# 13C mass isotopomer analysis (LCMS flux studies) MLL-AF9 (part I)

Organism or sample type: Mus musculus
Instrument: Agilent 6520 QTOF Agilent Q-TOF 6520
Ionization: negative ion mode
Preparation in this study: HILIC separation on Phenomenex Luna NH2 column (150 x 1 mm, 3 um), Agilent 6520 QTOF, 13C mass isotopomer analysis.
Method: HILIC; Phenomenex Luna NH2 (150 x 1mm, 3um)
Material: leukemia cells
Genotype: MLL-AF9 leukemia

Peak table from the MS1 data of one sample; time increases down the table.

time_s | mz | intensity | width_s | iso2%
96 | 173.956 | 1.7e3 | 10 | -
96 | 517.265 | 1.7e3 | 12 | -
96 | 333.104 | 1.7e3 | 13 | -
96 | 331.918 | 1.7e3 | 69 | -
96 | 305.076 | 1.3e3 | 8 | -
97 | 487.279 | 3.2e3 | 22 | -
97 | 214.912 | 2.2e3 | 12 | -
97 | 356.993 | 2.0e3 | 11 | -
97 | 128.892 | 2.0e3 | 6 | -
97 | 270.938 | 2.0e3 | 9 | -
97 | 424.101 | 1.9e3 | 6 | -
97 | 488.256 | 1.5e3 | 7 | -
97 | 664.326 | 1.4e3 | 7 | -
97 | 663.333 | 1.4e3 | 10 | -
97 | 329.921 | 1.3e3 | 43 | -
97 | 545.287 | 1.3e3 | 15 | -
98 | 146.865 | 5.3e3 | 13 | -
98 | 336.897 | 5.3e3 | 9 | -
98 | 288.907 | 4.6e3 | 10 | -
98 | 234.921 | 4.1e3 | 10 | -
98 | 618.234 | 3.3e3 | 16 | -
98 | 136.935 | 3.3e3 | 10 | -
98 | 292.890 | 3.3e3 | 8 | -
98 | 470.254 | 2.9e3 | 21 | -
98 | 288.065 | 2.8e3 | 9 | -
98 | 310.898 | 2.7e3 | 8 | -
98 | 130.888 | 2.6e3 | 6 | -
98 | 161.841 | 2.5e3 | 10 | -
98 | 148.862 | 2.1e3 | 12 | -
98 | 209.933 | 1.7e3 | 12 | -
98 | 313.908 | 1.6e3 | 17 | -
98 | 364.888 | 1.6e3 | 9 | -
98 | 287.909 | 1.6e3 | 9 | -
99 | 144.868 | 6.0e3 | 13 | -
99 | 192.957 | 3.7e3 | 13 | -
99 | 159.844 | 3.0e3 | 9 | -
99 | 670.223 | 2.8e3 | 11 | -
99 | 489.269 | 1.7e3 | 5 | -
99 | 640.279 | 1.7e3 | 12 | -
99 | 337.896 | 1.5e3 | 9 | -
